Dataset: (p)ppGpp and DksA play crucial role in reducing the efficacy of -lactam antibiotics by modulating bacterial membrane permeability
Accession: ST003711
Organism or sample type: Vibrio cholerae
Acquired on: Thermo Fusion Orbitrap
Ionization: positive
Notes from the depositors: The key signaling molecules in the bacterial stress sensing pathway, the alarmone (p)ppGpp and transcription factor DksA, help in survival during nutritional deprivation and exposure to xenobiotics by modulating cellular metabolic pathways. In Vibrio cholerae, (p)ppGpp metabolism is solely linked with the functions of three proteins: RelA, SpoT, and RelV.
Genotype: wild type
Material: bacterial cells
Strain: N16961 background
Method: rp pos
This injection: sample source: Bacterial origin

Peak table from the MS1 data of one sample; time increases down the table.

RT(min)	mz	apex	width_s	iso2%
6.99	135.044	3.0e4	16	-
6.99	518.282	1.6e4	5	-
6.99	173.081	1.5e4	16	-
6.99	195.063	1.2e4	18	-
6.99	157.026	1.1e4	14	-
6.99	143.082	1.0e4	234	-
6.99	239.089	6.2e3	11	-
6.99	332.280	6.1e3	16	-
6.99	82.945	6.0e3	30	-
6.99	213.110	5.9e3	30	-
6.99	117.074	5.6e3	20	-
7.02	165.091	1.5e4	27	-
7.02	227.164	8.7e3	74	-
7.02	208.178	7.7e3	181	-
7.02	137.030	6.9e3	58	-
7.02	197.117	6.8e3	16	-
7.05	181.029	3.5e4	268	-
7.05	317.121	2.8e4	7	-
7.05	167.068	1.1e4	69	-
7.05	137.060	8.1e3	11	-
7.05	207.099	7.9e3	7	-
7.05	226.097	7.7e3	11	-
7.05	316.133	7.4e3	41	-
7.05	153.054	7.0e3	20	-
7.05	267.232	6.6e3	43	-
7.08	372.219	3.8e4	7	-
7.08	142.086	7.1e3	28	-
7.08	150.016	7.0e3	39	-
7.10	501.587	3.3e4	5	-
7.10	255.196	6.8e3	74	-
7.10	158.012	5.3e3	9	-
7.10	115.087	5.1e3	16	-
7.10	102.009	5.0e3	9	-
7.13	340.260	4.6e4	7	-
7.13	362.241	3.9e4	7	-
7.13	209.115	1.6e4	16	-
7.13	145.086	1.1e4	23	-
7.13	299.126	9.5e3	186	-
7.13	226.159	6.7e3	76	-
7.16	332.218	1.4e4	12	-
7.16	129.055	1.0e4	37	-
7.16	241.180	6.7e3	50	-
7.16	329.005	6.0e3	25	-
7.16	141.055	5.2e3	19	-
7.19	382.195	4.4e4	7	-
7.19	404.177	1.2e4	7	-
7.22	236.678	3.5e4	7	-
7.22	171.102	1.9e4	37	-
7.22	479.143	8.9e3	195	-
7.22	223.095	4.9e3	21	-
7.25	552.950	2.6e4	5	-
7.25	235.094	2.0e4	11	-
7.25	144.102	7.2e3	74	-
7.25	318.144	5.7e3	39	-
7.28	111.055	6.9e3	12	-
7.28	163.112	6.6e3	28	-
7.31	795.341	1.0e4	7	-
7.34	151.075	6.9e3	11	-
7.34	306.243	6.3e3	41	-
7.34	189.112	5.6e3	19	-
7.34	280.097	5.2e3	16	-
7.37	215.143	1.7e4	11	-
7.37	157.159	7.9e3	30	-
7.37	251.201	6.0e3	11	-
7.37	125.071	5.9e3	16	-
7.37	225.148	4.9e3	12	-
7.40	213.073	2.3e4	18	-
7.40	213.112	6.9e3	12	-
7.40	203.016	6.5e3	14	-
7.40	206.067	6.2e3	18	-
7.40	197.080	5.3e3	16	-
7.43	477.146	3.3e4	315	-
7.43	141.091	2.3e4	18	-
7.43	271.169	1.2e4	14	-
7.43	211.206	7.9e3	200	-
7.43	153.007	6.6e3	9	-
7.43	163.988	5.1e3	12	-
7.46	217.107	3.7e4	9	-
7.46	330.239	2.8e4	7	-
7.46	196.206	1.5e4	7	-
7.46	171.101	1.5e4	12	-
7.46	88.969	6.8e3	19	-
7.46	242.220	6.7e3	25	-
7.46	236.209	6.2e3	14	-
7.46	175.096	6.1e3	21	-
7.46	75.081	5.3e3	12	-
7.49	265.105	1.0e4	23	-
7.49	279.120	9.9e3	9	-
7.49	156.146	6.7e3	50	-
7.49	521.136	6.1e3	30	-
7.52	217.047	2.9e4	11	-
7.52	182.081	2.6e4	9	-
7.52	195.065	2.5e4	9	-
7.52	208.118	8.1e3	14	-
7.52	179.068	7.3e3	23	-
7.55	238.079	9.0e3	18	-
7.55	468.102	8.9e3	167	-
7.58	159.065	4.0e4	9	-
7.58	169.086	2.0e4	73	-
7.58	191.068	1.8e4	12	-
7.58	171.101	1.4e4	7	-
7.58	108.081	8.8e3	34	-
7.58	243.195	8.1e3	96	-
7.58	209.078	7.1e3	14	-
7.61	88.084	1.2e4	128	-
7.61	185.190	6.6e3	32	-
7.64	153.091	3.6e4	92	-
7.64	342.239	2.9e4	9	-
7.64	223.095	1.0e4	27	-
7.64	313.274	9.4e3	58	-
7.64	187.096	9.1e3	371	-
7.64	167.070	6.9e3	55	-
7.64	203.107	6.6e3	12	-
7.64	284.929	5.9e3	21	-
7.67	175.073	1.1e4	14	-
7.70	90.055	1.7e4	127	-
7.70	198.113	1.4e4	7	-
7.70	203.164	1.4e4	489	-
7.70	333.300	1.2e4	459	-
7.70	372.106	1.2e4	41	-
7.70	277.265	1.2e4	257	-
7.70	199.097	1.1e4	32	-
7.70	104.071	8.6e3	284	-
7.70	173.961	6.7e3	27	-
7.70	105.073	6.4e3	18	-
7.70	217.143	5.8e3	14	-
7.72	151.075	1.1e4	25	-
7.72	82.945	8.1e3	37	-
7.72	235.246	5.0e3	14	-
7.75	360.213	2.8e4	9	-
7.75	203.128	1.8e4	7	-
7.75	175.097	1.5e4	7	-
7.75	189.112	1.2e4	11	-
7.75	128.107	9.6e3	340	-
7.75	172.978	8.3e3	19	-
7.75	150.016	7.2e3	12	-
7.75	172.141	7.0e3	50	-
7.75	373.105	6.8e3	16	-
7.75	115.039	6.5e3	9	-
7.75	280.097	5.4e3	14	-
7.78	569.314	4.5e4	7	-
7.78	195.102	8.7e3	9	-
7.78	173.081	7.2e3	58	-
7.81	183.099	1.3e4	34	-
7.81	393.298	9.2e3	154	-
7.81	137.060	7.6e3	39	-
7.81	164.977	6.6e3	18	-
7.81	226.097	6.4e3	11	-
7.84	218.028	1.2e4	42	-
7.84	223.095	7.6e3	21	-
7.84	206.821	7.0e3	19	-
7.84	394.347	6.4e3	18	-
7.84	277.096	5.6e3	12	-
7.87	131.107	2.3e4	12	-
7.87	205.086	2.2e4	35	-
7.87	194.139	1.8e4	9	-
7.87	159.113	8.1e3	48	-
7.90	344.254	3.1e4	9	-
7.90	193.084	2.9e4	12	-
7.90	185.081	1.8e4	16	-
7.90	199.133	1.3e4	112	-
7.90	167.070	9.3e3	11	-
7.90	117.102	9.0e3	282	-
7.90	267.232	7.7e3	16	-
7.90	151.148	6.5e3	28	-
7.93	185.117	1.7e4	62	-
7.93	137.060	1.5e4	14	-
7.93	122.009	1.2e4	9	-
7.93	145.122	6.9e3	25	-
7.93	216.129	6.4e3	58	-
7.93	172.978	5.9e3	16	-
7.96	659.725	3.1e4	11	-
7.96	207.099	2.7e4	9	-
7.96	694.373	2.0e4	14	-
7.96	271.118	1.8e4	9	-
7.96	167.069	1.2e4	19	-
7.96	317.244	1.1e4	9	-
7.99	652.412	3.9e4	7	-
7.99	247.094	3.1e4	11	-
7.99	225.112	2.7e4	11	-
7.99	293.100	2.1e4	11	-
7.99	213.112	6.3e3	18	-
7.99	153.006	5.6e3	16	-
8.02	198.037	8.3e3	99	-
8.02	163.112	7.3e3	32	-
8.05	325.222	1.1e4	7	-
8.05	211.094	9.8e3	32	-
8.05	151.975	9.5e3	80	-
8.05	163.073	8.6e3	28	-
8.05	255.123	8.2e3	18	-
8.05	112.076	7.0e3	18	-
8.08	359.713	3.3e4	5	-
8.08	347.204	2.4e4	9	-
8.08	318.144	7.9e3	23	-
8.11	221.042	3.1e4	5	-
8.11	153.054	2.5e4	9	-
8.11	285.131	2.3e4	9	-
8.11	142.949	9.6e3	78	-
8.14	149.096	2.4e4	11	-
8.14	181.084	1.6e4	39	-
